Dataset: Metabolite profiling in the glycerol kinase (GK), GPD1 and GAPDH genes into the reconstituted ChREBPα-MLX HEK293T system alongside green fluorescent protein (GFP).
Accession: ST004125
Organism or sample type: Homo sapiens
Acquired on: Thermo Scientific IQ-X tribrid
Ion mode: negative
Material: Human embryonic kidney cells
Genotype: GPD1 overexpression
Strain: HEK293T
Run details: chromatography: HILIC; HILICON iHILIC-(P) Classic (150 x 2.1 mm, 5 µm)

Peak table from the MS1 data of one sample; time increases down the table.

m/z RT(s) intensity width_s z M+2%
522.103 729 1.6e4 10 - -
124.007 730 5.2e4 13 - -
220.887 732 2.0e4 50 - -
112.999 732 1.6e4 259 - -
126.031 734 5.3e4 15 - -
85.004 734 3.2e4 162 - -
224.165 734 2.0e4 37 - -
101.024 737 1.1e5 22 - -
116.900 738 1.5e4 54 - -
286.912 740 1.6e4 14 - -
121.029 742 6.7e4 256 - -
485.198 742 2.0e4 10 1 -
298.829 742 1.6e4 10 - -
118.942 743 1.9e5 10 - -
111.009 743 1.5e5 6 - -
265.148 743 8.2e4 181 1 5
165.019 743 7.3e4 144 - -
276.847 743 6.0e4 10 - -
272.883 743 5.0e4 10 - -
195.906 743 4.4e4 11 1 -
158.925 743 3.9e4 10 - -
260.873 743 3.0e4 10 - -
129.019 743 1.7e4 35 - -
314.803 743 1.7e4 10 - -
173.009 743 1.6e4 6 - -
192.911 743 1.5e4 11 - -
208.934 745 7.3e4 14 - -
210.931 745 2.7e4 14 - -
235.953 745 1.9e4 13 - -
232.924 746 1.9e4 50 - -
237.124 751 5.9e4 138 - -
135.030 751 1.4e4 62 - -
101.024 753 1.0e5 13 - -
170.997 753 2.9e4 105 - -
169.098 756 7.6e4 19 1 -
319.063 756 5.4e4 17 - -
329.159 756 4.4e4 16 1 7
327.181 756 1.5e4 65 1 -
145.101 757 9.7e4 13 1 20
313.185 757 8.1e4 16 1 -
146.095 757 3.4e4 13 1 -
145.107 757 2.5e4 13 1 78
258.171 761 1.9e4 22 - -
154.062 761 1.8e4 22 - -
308.186 761 1.8e4 54 1 -
309.170 762 1.6e4 46 - -
239.140 765 2.3e4 181 - -
318.858 768 9.8e4 10 - -
158.925 768 3.7e4 11 - -
172.958 770 1.3e5 132 - -
194.906 770 1.2e5 105 - -
208.934 770 3.4e4 56 - -
195.906 770 1.8e4 103 - -
126.031 772 5.4e4 17 - -
154.947 772 3.3e4 127 - -
96.977 772 3.3e4 33 - -
173.957 773 1.4e4 112 - -
156.078 778 1.5e4 13 - -
131.082 780 1.5e5 13 1 -
211.060 780 3.3e4 14 - -
195.086 780 2.1e4 13 - -
76.970 783 2.2e5 194 - -
96.977 783 3.4e4 16 - -
126.031 786 5.4e4 32 - -
100.040 786 3.7e4 72 - -
272.883 791 1.5e4 100 - -
102.020 794 7.7e4 19 1 -
95.980 796 5.9e4 37 - -
187.120 797 4.9e4 14 1 -
100.985 799 6.4e4 46 - -
124.007 800 2.5e4 8 - -
95.025 800 1.9e4 257 - -
75.009 802 3.6e4 254 - -
101.061 805 2.0e4 254 - -
102.020 807 7.2e4 37 - -
121.041 810 9.2e4 6 - -
96.977 810 3.4e4 40 - -
112.986 812 1.1e5 45 - -
398.824 812 2.7e4 10 - -
212.075 812 2.2e4 287 - -
209.893 812 1.5e4 10 - -
94.030 815 2.1e4 257 - -
112.985 820 1.1e5 13 - -
126.031 820 5.6e4 15 - -
100.985 823 6.0e4 47 - -
120.972 823 2.5e4 127 - -
95.980 825 5.7e4 18 - -
89.027 828 9.7e4 83 - -
94.983 828 2.7e4 184 - -
101.024 831 1.1e5 93 - -
248.973 831 5.7e4 278 - -
124.007 831 4.2e4 6 - -
100.040 831 3.9e4 97 - -
123.056 831 1.8e4 262 - -
99.020 831 1.5e4 257 - -
123.045 833 2.0e4 256 - -
112.986 834 1.1e5 8 - -
126.031 836 5.8e4 18 - -
71.014 836 2.2e4 254 - -
97.041 838 1.8e4 259 - -
95.980 841 5.4e4 13 - -
176.843 841 3.2e4 129 - -
178.843 841 2.1e4 126 - -
180.840 841 2.0e4 124 - -
102.020 842 7.1e4 8 - -
94.993 844 2.0e5 6 - -
140.996 846 2.3e4 275 - -
96.977 847 3.2e4 19 - -
127.015 849 3.4e4 259 - -
121.041 854 1.0e5 50 - -
102.020 854 6.9e4 15 - -
126.031 854 5.5e4 15 - -
100.986 854 5.4e4 8 - -
166.054 854 3.6e4 256 - -
94.993 855 2.1e5 42 - -
93.034 855 2.7e4 167 - -
172.970 855 1.7e4 124 - -
101.024 863 1.1e5 32 - -
122.025 863 2.5e4 259 - -
113.036 863 1.8e4 282 - -
121.041 865 9.4e4 24 - -
236.861 867 2.3e4 98 - -
112.986 868 1.1e5 34 - -
102.020 868 7.3e4 11 - -
95.980 868 5.7e4 37 - -
124.040 868 4.1e4 260 - -
91.022 870 2.1e4 256 - -
96.977 871 3.2e4 18 - -
198.905 871 1.6e4 119 - -
102.020 873 7.1e4 21 - -
91.040 873 3.9e4 257 - -
220.887 876 3.8e4 99 - -
276.853 876 1.5e4 82 - -
160.949 878 7.2e4 122 - -
72.970 878 5.1e4 126 - -
118.958 878 2.5e4 126 - -
270.812 878 2.4e4 257 - -
109.041 878 1.6e4 256 - -
112.055 878 1.4e4 50 - -
112.986 880 1.0e5 16 - -
224.165 880 2.9e4 138 - -
260.880 880 2.1e4 15 - -
95.986 880 1.8e4 124 - -
80.965 881 7.2e4 11 - -
326.851 881 1.8e4 10 - -
134.985 884 1.8e4 10 - -
100.987 886 3.9e4 29 - -
101.989 886 2.6e4 26 - -
74.962 886 2.3e4 22 - -
100.989 886 1.9e4 37 - -
200.957 888 1.6e4 11 - -
129.017 892 4.9e4 22 - -
180.926 892 4.7e4 15 - -
124.972 892 2.6e4 22 - -
168.961 892 2.1e4 22 - -
229.966 892 2.1e4 18 - -
182.923 892 1.6e4 12 - -
256.963 892 1.5e4 11 - -
758.752 894 8.9e4 12 1 13
633.294 894 4.1e4 12 2 -
560.316 894 4.0e4 11 2 -
246.898 894 3.0e4 14 - -
706.779 894 2.9e4 9 - -
673.794 894 2.6e4 12 - -
319.935 894 1.7e4 12 - -
359.891 895 2.4e5 15 1 -
791.739 895 1.1e5 11 1 -
401.369 895 1.0e5 12 - -
844.721 895 7.4e4 9 1 -
802.738 895 5.6e4 9 - -
683.439 895 5.5e4 9 - -
505.848 895 4.7e4 14 - -
897.703 895 4.6e4 9 - -
666.280 895 4.6e4 9 2 -
754.082 895 4.4e4 9 - -
732.091 895 4.3e4 9 - -
484.850 895 4.2e4 15 - -
408.883 895 4.1e4 11 - -
789.404 895 4.0e4 8 - -
613.298 895 4.0e4 11 - -
686.277 895 3.6e4 11 2 -
286.890 895 3.6e4 14 - -
860.046 895 3.2e4 8 - -
772.245 895 3.1e4 9 2 -
838.056 895 2.7e4 8 - -
213.971 895 2.6e4 17 - -
792.241 895 2.3e4 11 2 -
580.312 895 2.3e4 9 2 -
375.922 895 2.2e4 12 - -
696.770 895 2.1e4 9 - -
683.774 895 2.1e4 6 - -
895.368 895 2.1e4 8 - -
718.267 895 2.0e4 9 - -
302.920 895 1.9e4 15 - -
388.887 895 1.8e4 12 - -
825.227 895 1.8e4 9 - -
751.253 895 1.5e4 8 - -
441.894 895 1.5e4 12 - -
253.927 897 2.3e5 17 1 -
685.775 897 2.3e5 12 1 -
